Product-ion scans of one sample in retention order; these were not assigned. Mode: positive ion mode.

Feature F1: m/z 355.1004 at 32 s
strong (>30%): 355.0999
medium (5-30%): 192.0392 193.0472 324.0798
weak (<5%): 68.9442 89.9758 96.0967 106.9052 109.9940 195.2307 226.0672 229.7753

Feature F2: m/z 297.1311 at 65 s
strong (>30%): 297.1309
medium (5-30%): 70.0655 88.9916 101.0428 108.0783 112.0867 140.0634 231.9440 244.2502

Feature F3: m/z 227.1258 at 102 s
strong (>30%): 227.1250
medium (5-30%): 71.9511 121.0641 125.0962 129.8276 174.0260 183.0297 185.0862

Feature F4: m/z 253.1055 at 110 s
strong (>30%): 253.1060
medium (5-30%): 84.9601 112.8485 193.0641

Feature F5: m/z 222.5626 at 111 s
strong (>30%): 56.0118 79.9495 117.0696 136.1118 138.0915 145.0650 159.0804 163.0751 202.0678

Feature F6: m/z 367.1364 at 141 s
strong (>30%): 367.1352
medium (5-30%): 56.9500 70.0654

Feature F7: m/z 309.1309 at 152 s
strong (>30%): 309.1304
medium (5-30%): 70.0654 247.1311 291.1231 291.1593
weak (<5%): 109.0646

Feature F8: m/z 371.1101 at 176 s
strong (>30%): 371.1105
weak (<5%): 52.9877 66.0351 70.0653 89.0600 93.9013 193.1505 311.7714 328.1991

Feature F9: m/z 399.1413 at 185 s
strong (>30%): 399.1415
medium (5-30%): 202.0597 204.0251 247.0716 306.7425

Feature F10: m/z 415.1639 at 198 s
strong (>30%): 245.0694 263.0801 415.1612
medium (5-30%): 89.0596 96.8952 127.0379 133.0854 137.0595 144.8294 222.9922 227.0585 272.2577 279.8591 298.3574 312.6646 368.9635

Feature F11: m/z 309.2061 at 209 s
strong (>30%): 70.0654 71.0495 81.0700 93.0698 95.0853 99.0440 99.0804 107.0855 109.0649 112.0868 121.1013 123.0803 125.0961 135.0809 139.0756 151.0394 163.1119 165.0912 205.1223 273.1855 291.1586 291.1957

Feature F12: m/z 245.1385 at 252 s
strong (>30%): 97.1012 125.0960 189.1121 245.1366
medium (5-30%): 55.0547 57.0339 67.0545 69.0334 79.0540 81.0700 83.0857 93.0694 95.0850 107.0854 130.1220 131.1253 133.1003 135.0801 157.1004 171.1004 175.0750 227.1258

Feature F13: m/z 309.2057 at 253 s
strong (>30%): 99.0441 127.1117 205.1223 223.1328 291.1948 309.2039
medium (5-30%): 69.0338 71.0494 81.0701 93.0699 95.0856 107.0854 109.0648 121.1012 123.0802 137.0960 145.1012 155.1065 163.1118 187.1117 193.1223 273.1847

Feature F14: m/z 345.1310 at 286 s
strong (>30%): 345.1310
weak (<5%): 55.0548 67.0546 71.0495 81.0701 83.0859 93.0699 95.0855 97.1011 105.0702 107.0856 109.0648 109.1014 119.0853 121.1017 125.0964 133.1012 137.0597 147.1167 163.1116 327.1958 327.2330

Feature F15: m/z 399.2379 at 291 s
strong (>30%): 67.0546 83.0856 97.1012 109.1012 125.0961 189.1121 399.2414
medium (5-30%): 55.0548 69.0702 81.0701 93.0702 95.0858 99.0442 107.0857 111.0803 123.0804 123.1168 135.0808 155.1064 173.1169 175.0967 227.1275

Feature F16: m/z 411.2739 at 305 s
strong (>30%): 67.0546 81.0700 83.0858 93.0699 95.0856 97.1013 99.0443 107.0854 121.1012 125.0961 149.1326 163.1117 199.1325 411.2773
medium (5-30%): 55.0548 69.0702 71.0495 79.0544 109.1012 223.1332 269.1749 333.2444

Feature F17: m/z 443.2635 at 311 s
strong (>30%): 83.0857 93.0700 97.1012 107.0857 125.0961 135.1167 153.1275 189.1120 217.1436 443.2682
medium (5-30%): 55.0547 67.0546 69.0701 81.0701 95.0855 97.0648 109.1011 111.0807 121.1013 163.1117 227.1272 255.1595

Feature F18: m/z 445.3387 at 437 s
strong (>30%): 179.0678 259.0341 315.0966 343.1646 389.1697
medium (5-30%): 177.0287 231.0392 277.0446 287.1017 333.1072 345.1795 371.1590
weak (<5%): 233.0908 289.1178

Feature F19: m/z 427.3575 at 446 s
strong (>30%): 57.0704 69.0702 71.0857 81.0700 83.0856 95.0854 107.0852 109.1013 133.1010 145.1012 147.1169 159.1170 381.3518 409.3492 427.3599
medium (5-30%): 93.0698 97.1012 111.1168 121.1009 123.1167 135.1164 161.1323

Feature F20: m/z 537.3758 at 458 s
strong (>30%): 537.3784
medium (5-30%): 55.0547 57.0703 71.0858 81.0701 83.0859 95.0855 97.1008 107.0859 125.0961 291.8618 321.2388 391.9308
weak (<5%): 67.0542 74.9789 110.8803 139.1113 155.0401 189.9119 445.1313

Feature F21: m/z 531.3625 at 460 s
strong (>30%): 233.1147 321.2397
medium (5-30%): 95.0854 235.1297 319.2245 339.2523
weak (<5%): 57.0703 81.0702 142.0543 341.0027

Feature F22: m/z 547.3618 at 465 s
strong (>30%): 547.3561
medium (5-30%): 67.0546 81.0699 89.0594 95.0855 193.0826 221.1167 233.1158 275.1594 321.2393 484.4641
weak (<5%): 69.9355 75.9953 180.9578

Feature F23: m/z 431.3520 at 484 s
strong (>30%): 71.0859 81.0701 95.0856 121.1010 135.1169 163.1476 275.2745
medium (5-30%): 57.0704 69.0702 83.0855 85.1013 93.0697 107.0856 109.1012 111.1169 133.1013 145.1008 149.1322 199.1485 367.3354 385.3454 413.3390

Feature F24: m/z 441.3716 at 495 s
strong (>30%): 55.0547 57.0704 69.0702 71.0858 79.0544 81.0701 83.0857 95.0855 97.1011 107.0857 109.1012 119.0854 121.1013 123.1169 125.0960 441.3670
medium (5-30%): 67.0544 85.1011 133.1011 135.1167 149.1325 423.3672

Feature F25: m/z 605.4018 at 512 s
strong (>30%): 605.4019
medium (5-30%): 71.0860 181.9051 222.1037 271.1443 290.3214 336.6927 349.1611 434.2070 449.3215 474.2671 510.0114
weak (<5%): 55.0496

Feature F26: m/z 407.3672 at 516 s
strong (>30%): 95.0855 107.0855 109.1012 121.1011 123.1168 161.1326 187.1483 201.1632 407.3728
medium (5-30%): 69.0702 81.0699 119.0856 135.1166 145.1012 149.1324 159.1173 163.1480 173.1327 175.1481 177.1637 189.1636 203.1795

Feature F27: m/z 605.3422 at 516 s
strong (>30%): 90.9766
medium (5-30%): 249.1094 449.3229

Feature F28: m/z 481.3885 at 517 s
strong (>30%): 55.0547 67.0546 69.0701 79.0543 81.0701 83.0856 95.0855 97.1012 107.0856 125.0959 481.3951
medium (5-30%): 57.0704 71.0859 85.1012 93.0699 97.0649 109.1011 111.1163 121.1012 135.1167 143.1067 199.1329

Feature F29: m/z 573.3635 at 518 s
strong (>30%): 257.0289
medium (5-30%): 139.0389 165.0181 167.0341 183.0286 211.0235 239.0172 313.0914
weak (<5%): 95.0491

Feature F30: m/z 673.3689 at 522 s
strong (>30%): 407.2043 673.3684
medium (5-30%): 95.9476 155.1229 278.7315 549.6898

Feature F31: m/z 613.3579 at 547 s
strong (>30%): 179.0337 225.0396 297.0241 315.0346
medium (5-30%): 57.0703 135.0442 197.0431 205.0125 207.0284 222.9700 223.0233 251.0193 269.0290 357.1996
weak (<5%): 177.0171

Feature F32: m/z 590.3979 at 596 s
strong (>30%): 590.3974
medium (5-30%): 59.0496 90.9797 162.0523 218.9328 255.3036

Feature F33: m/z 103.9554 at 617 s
strong (>30%): 62.9295
medium (5-30%): 90.6094
weak (<5%): 55.2730 60.5854 63.4976 68.6578 69.2694 86.7601 90.7910 98.1438

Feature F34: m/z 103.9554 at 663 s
strong (>30%): 62.9295

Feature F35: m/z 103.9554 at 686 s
strong (>30%): 62.9294

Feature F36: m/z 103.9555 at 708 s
strong (>30%): 62.9294
medium (5-30%): 60.0812

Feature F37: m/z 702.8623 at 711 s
strong (>30%): 90.9766 158.9640 226.9514
medium (5-30%): 294.9391 362.9258

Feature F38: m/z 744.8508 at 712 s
strong (>30%): 64.9777 200.9521 336.9270
medium (5-30%): 404.9133
weak (<5%): 226.9516

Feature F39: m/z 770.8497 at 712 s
strong (>30%): 90.9764 158.9641 226.9514
medium (5-30%): 316.3951 362.9265 374.6629 646.2657
weak (<5%): 128.9624

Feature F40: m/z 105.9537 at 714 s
strong (>30%): 64.9276 97.0076
medium (5-30%): 60.9870 78.9972 99.0033

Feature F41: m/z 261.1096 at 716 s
strong (>30%): 90.9766 261.1087
medium (5-30%): 95.8844 121.1197 159.9728

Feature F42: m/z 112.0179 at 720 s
strong (>30%): 70.9421 88.9524 89.0020
medium (5-30%): 98.0072 106.9629
weak (<5%): 71.9405

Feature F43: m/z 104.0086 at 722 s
strong (>30%): 62.9295 97.0076
medium (5-30%): 60.9869 78.9972 99.0032

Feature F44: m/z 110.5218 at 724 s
strong (>30%): 87.0041
medium (5-30%): 72.9373 77.9989 88.0042 90.9476 96.0093
weak (<5%): 97.0095

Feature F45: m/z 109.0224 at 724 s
strong (>30%): 67.9352 86.0064 87.0040
medium (5-30%): 68.9430 72.9373 85.9455 90.9476
weak (<5%): 77.9989 96.0092

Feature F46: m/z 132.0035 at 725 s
strong (>30%): 72.9374 90.9477 113.9636 122.0191
medium (5-30%): 62.9294 88.0042 89.0019 90.9032 97.0093 98.0072 99.0032 108.9582 121.9660
weak (<5%): 73.0286 115.9639

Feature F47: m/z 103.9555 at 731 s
strong (>30%): 97.0076
medium (5-30%): 62.9294 78.9972 99.0032
weak (<5%): 60.9869

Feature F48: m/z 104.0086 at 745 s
strong (>30%): 97.0076
medium (5-30%): 58.0656 62.9294 78.9972 99.0031
weak (<5%): 60.9869

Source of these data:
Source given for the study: environmental samples
Mass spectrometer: Q Exactive
Study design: Environmental samples from many habitats (soil, sediment, water, plants, animals) contributed to the Earth Microbiome Project were profiled by untargeted LC-MS/MS. The design is a cross-habitat survey without a single intervention; blanks and QC mixes are included.
Method: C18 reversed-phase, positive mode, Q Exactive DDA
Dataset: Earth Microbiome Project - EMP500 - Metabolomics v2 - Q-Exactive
